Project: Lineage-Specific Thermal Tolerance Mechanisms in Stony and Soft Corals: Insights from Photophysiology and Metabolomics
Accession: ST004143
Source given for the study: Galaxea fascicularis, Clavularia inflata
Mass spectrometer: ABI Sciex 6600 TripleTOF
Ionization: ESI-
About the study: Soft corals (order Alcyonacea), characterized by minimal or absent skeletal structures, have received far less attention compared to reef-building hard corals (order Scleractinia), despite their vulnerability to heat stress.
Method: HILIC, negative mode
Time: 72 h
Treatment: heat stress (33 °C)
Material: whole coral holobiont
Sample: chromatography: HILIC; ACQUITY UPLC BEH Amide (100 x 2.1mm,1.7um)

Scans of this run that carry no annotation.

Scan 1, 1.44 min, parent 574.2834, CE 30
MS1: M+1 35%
Large (>33%): 61.989
Medium (8-33%): 277.218 278.219
Small (<8%): 253.094 254.091 275.203 276.207

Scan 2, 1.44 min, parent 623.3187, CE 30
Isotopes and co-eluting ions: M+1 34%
Large (>33%): 111.020
Medium (8-33%): 327.230
Small (<8%): 253.089 283.243

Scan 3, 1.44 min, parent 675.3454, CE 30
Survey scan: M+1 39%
Large (>33%): 111.021
Medium (8-33%): 161.046
Small (<8%): 41.999

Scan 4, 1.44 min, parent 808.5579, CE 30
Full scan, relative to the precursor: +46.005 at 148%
Large (>33%): 748.533
Small (<8%): 89.022 161.047 568.467 808.563

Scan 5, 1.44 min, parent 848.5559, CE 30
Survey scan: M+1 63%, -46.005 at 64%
Large (>33%): 736.535
Medium (8-33%): 335.219
Small (<8%): 111.017 179.060 336.221 336.232 336.239 748.534 774.593 808.609 810.651 814.602 848.543

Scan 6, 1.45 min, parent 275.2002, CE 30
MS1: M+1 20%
Large (>33%): 136.052 221.269 222.132 224.184 224.787 225.866 225.948 226.045 226.949 275.198
Medium (8-33%): 111.019 223.780 223.986 228.220 228.808

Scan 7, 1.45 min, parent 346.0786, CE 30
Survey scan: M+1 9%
Large (>33%): 112.037 126.019 134.048 151.998 186.044
Medium (8-33%): 61.990 66.000 71.015 97.032 113.026 124.010 136.043 139.042 148.041 166.051 184.018

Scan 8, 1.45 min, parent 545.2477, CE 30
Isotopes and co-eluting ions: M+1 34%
Large (>33%): 249.185
Medium (8-33%): 253.091
Small (<8%): 148.008 249.209 273.196 276.196 295.052 309.207 347.242 365.278 486.200

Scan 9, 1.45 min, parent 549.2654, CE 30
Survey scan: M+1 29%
Large (>33%): 253.217
Medium (8-33%): 253.088
Small (<8%): 61.988 249.184 275.196 360.220 505.240

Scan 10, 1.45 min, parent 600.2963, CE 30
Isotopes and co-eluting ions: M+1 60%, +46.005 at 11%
Large (>33%): 61.988
Medium (8-33%): 88.005 253.086 600.291
Small (<8%): 87.010 112.013 112.026 303.217

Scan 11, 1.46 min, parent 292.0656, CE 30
Large (>33%): 75.010 80.964 103.005 106.981 111.020 124.009
Medium (8-33%): 42.000 79.958 112.015 112.023 135.083 143.042
Small (<8%): 61.989 150.997 208.132

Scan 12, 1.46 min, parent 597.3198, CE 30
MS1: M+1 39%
Large (>33%): 301.216
Medium (8-33%): 253.094
Small (<8%): 59.015 111.021 151.148 257.219 257.235 361.177 537.262

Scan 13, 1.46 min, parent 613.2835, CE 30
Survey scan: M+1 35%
Large (>33%): 75.008 103.004 555.273

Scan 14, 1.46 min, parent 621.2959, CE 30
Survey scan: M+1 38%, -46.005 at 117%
Large (>33%): 111.019
Medium (8-33%): 577.241
Small (<8%): 486.234 513.238 621.301

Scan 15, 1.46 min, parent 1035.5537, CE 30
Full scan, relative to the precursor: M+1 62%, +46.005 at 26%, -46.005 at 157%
Large (>33%): 1035.566
Medium (8-33%): 103.002
Small (<8%): 240.054 275.199

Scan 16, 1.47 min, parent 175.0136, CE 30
Large (>33%): 61.991 159.034
Medium (8-33%): 45.002 79.958 87.011 95.019 98.950 131.047
Small (<8%): 131.036

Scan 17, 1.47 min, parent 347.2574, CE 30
Large (>33%): 248.972 347.261
Medium (8-33%): 43.019 113.045 123.083 151.114 163.115 165.093 175.121 176.043 181.120
Small (<8%): 44.999 65.997 133.070 135.084 155.077 187.036

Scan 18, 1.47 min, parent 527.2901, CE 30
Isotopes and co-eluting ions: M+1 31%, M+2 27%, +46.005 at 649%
Large (>33%): 273.182 291.191 387.259 464.317 483.215 527.286
Medium (8-33%): 225.013

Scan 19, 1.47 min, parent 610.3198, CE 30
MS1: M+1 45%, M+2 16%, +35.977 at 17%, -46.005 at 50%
Large (>33%): 54.036 98.025
Medium (8-33%): 152.996 253.085 301.210

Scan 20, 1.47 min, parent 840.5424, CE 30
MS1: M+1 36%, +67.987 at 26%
Large (>33%): 103.002 736.542 766.546 780.595
Medium (8-33%): 736.577 780.562 840.534
Small (<8%): 75.007 303.220

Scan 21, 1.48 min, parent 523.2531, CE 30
Large (>33%): 227.200 243.175 253.096 287.164
Medium (8-33%): 243.213 269.155 287.212 333.215 334.212
Small (<8%): 59.012 119.035 135.111 137.101 143.038 161.050 163.114 174.065 189.127 215.182 252.293 269.134 287.201 298.194 316.163

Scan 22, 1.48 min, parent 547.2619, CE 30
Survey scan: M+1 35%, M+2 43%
Large (>33%): 251.199
Medium (8-33%): 253.090 474.205 503.242
Small (<8%): 112.045 119.025 250.182 275.200 332.147 354.079 443.219 444.218 458.256 459.257 474.230 475.247 475.270 488.220 503.265 547.256

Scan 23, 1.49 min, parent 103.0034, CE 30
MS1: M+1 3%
Large (>33%): 45.000

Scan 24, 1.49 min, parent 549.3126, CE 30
Large (>33%): 253.218
Medium (8-33%): 253.092
Small (<8%): 59.014 61.988 161.054 235.077 277.219

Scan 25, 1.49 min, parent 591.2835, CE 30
Large (>33%): 253.092 275.200
Medium (8-33%): 78.919 80.918 103.003 229.194 275.066 335.088 355.197 478.288 564.323 564.337
Small (<8%): 75.007

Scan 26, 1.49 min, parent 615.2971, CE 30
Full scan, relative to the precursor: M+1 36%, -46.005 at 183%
Large (>33%): 75.009 103.003
Small (<8%): 275.205

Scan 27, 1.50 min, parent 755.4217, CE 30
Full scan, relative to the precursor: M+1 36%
Large (>33%): 755.431
Small (<8%): 144.013 305.246 737.418

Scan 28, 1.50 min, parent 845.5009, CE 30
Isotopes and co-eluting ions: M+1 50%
Large (>33%): 333.206 335.225
Medium (8-33%): 315.194 771.571 809.650 813.583
Small (<8%): 61.991 115.042 143.068 273.214 307.185 307.204 332.148 334.200 366.272 770.581 809.606

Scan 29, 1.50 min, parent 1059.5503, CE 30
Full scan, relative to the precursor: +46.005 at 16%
Large (>33%): 547.229 845.621 1059.537
Medium (8-33%): 103.009 315.187 699.383
Small (<8%): 75.008

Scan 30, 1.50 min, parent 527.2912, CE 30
Large (>33%): 275.202
Medium (8-33%): 61.990 225.006 253.094 291.184 291.206 464.311 483.219
Small (<8%): 273.187

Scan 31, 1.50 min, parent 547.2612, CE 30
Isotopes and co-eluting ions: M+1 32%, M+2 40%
Large (>33%): 251.200
Medium (8-33%): 253.093 474.214 475.249 488.193 503.239
Small (<8%): 61.992 148.006 249.184 252.291 275.195 332.147 444.215 447.246 459.248 459.257 460.209 460.233 474.237 488.230

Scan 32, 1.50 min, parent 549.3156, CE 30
Large (>33%): 253.216
Medium (8-33%): 253.095
Small (<8%): 61.988 161.049 235.086 252.205 475.188 505.245

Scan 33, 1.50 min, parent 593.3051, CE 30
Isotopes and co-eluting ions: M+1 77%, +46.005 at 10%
Large (>33%): 80.917 103.003 253.097 275.198 277.068 357.200
Medium (8-33%): 59.012 75.007 75.016 275.059 275.073 317.073
Small (<8%): 78.919

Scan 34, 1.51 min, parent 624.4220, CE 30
Large (>33%): 111.020 624.429
Medium (8-33%): 112.022 328.236
Small (<8%): 253.093

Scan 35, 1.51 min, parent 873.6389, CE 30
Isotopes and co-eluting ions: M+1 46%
Large (>33%): 61.989 873.649
Medium (8-33%): 334.218 335.217 359.214 363.241 799.621 823.615

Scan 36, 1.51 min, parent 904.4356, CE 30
Large (>33%): 267.097 392.139 830.539
Medium (8-33%): 142.051 267.062 392.098
Small (<8%): 111.023 177.033 724.514

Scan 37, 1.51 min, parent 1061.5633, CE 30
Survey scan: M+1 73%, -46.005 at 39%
Large (>33%): 103.004 957.568
Medium (8-33%): 75.008 301.212 547.223 549.260 681.346 681.379 957.523 957.546 1058.231
Small (<8%): 275.199 489.322 673.341

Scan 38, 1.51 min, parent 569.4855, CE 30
Large (>33%): 253.093 273.185
Medium (8-33%): 229.195
Small (<8%): 59.014 161.044 175.149 179.057

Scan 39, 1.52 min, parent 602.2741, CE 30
Large (>33%): 61.988 111.018 229.190 253.091 273.185 273.208 377.261
Medium (8-33%): 88.007 89.025 112.022 377.238

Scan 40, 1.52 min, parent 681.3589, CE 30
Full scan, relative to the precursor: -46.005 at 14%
Large (>33%): 169.082 301.211
Medium (8-33%): 169.062 171.097 253.090 273.184 275.194 377.241 397.145 577.247
Small (<8%): 78.958 125.023 142.050 169.013 169.096 179.050 275.210 299.040 301.245 379.133 397.128

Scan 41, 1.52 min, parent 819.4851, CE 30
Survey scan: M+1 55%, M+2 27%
Large (>33%): 307.192
Medium (8-33%): 745.556 785.557
Small (<8%): 143.075 245.189 261.181 289.183 306.219 308.190 308.202 309.131 309.196 312.669 333.210 741.400 741.431 744.550 745.527 745.586 759.421 759.486 783.622 783.655 785.524 787.549 801.482 819.483

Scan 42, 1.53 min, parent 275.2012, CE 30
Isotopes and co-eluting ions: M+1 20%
Large (>33%): 59.015 94.028 151.054
Medium (8-33%): 124.048 124.056

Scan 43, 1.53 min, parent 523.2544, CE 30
Large (>33%): 227.203 253.094 275.201 287.165
Medium (8-33%): 161.053 243.174 269.158 287.190 334.216
Small (<8%): 101.025 119.040 123.081 125.027 133.057 157.052 215.183 227.224 231.212 243.218 275.224 287.205

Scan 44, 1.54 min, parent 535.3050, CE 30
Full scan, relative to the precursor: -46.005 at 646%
Large (>33%): 307.260 535.309
Medium (8-33%): 143.040 235.089 253.096 253.211 253.224
Small (<8%): 152.998 245.051

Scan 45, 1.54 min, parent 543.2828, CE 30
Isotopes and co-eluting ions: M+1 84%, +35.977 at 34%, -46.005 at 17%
Large (>33%): 247.172 307.199
Medium (8-33%): 161.044 203.177 253.091
Small (<8%): 245.187 289.172

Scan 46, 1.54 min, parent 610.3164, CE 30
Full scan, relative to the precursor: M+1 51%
Large (>33%): 98.023
Medium (8-33%): 54.036
Small (<8%): 61.990 103.006 275.196

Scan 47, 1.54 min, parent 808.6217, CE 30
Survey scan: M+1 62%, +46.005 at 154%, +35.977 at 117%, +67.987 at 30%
Large (>33%): 628.565 645.449 748.541
Medium (8-33%): 89.032 253.085 275.199 419.266 723.545

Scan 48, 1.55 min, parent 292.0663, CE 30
Large (>33%): 75.010 103.005
Medium (8-33%): 79.957 124.008
Small (<8%): 41.999 61.990 106.981 106.990 112.022 125.023 143.036 155.975 160.042 161.047 188.015

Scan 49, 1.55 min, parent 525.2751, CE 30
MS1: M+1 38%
Large (>33%): 253.091 289.179 332.266 525.272
Medium (8-33%): 151.108 245.187 271.169 288.176
Small (<8%): 89.022 191.142 254.086 255.089 274.221 289.150

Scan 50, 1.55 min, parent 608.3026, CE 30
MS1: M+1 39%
Large (>33%): 98.024 532.166 564.189
Medium (8-33%): 54.035

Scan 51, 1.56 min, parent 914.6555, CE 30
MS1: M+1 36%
Large (>33%): 810.645 914.655
Medium (8-33%): 103.003
Small (<8%): 75.010 116.929 146.966 725.525 726.555 756.576 756.595 795.582 809.640 810.560 840.596 854.584 862.615 864.630 887.538 887.582
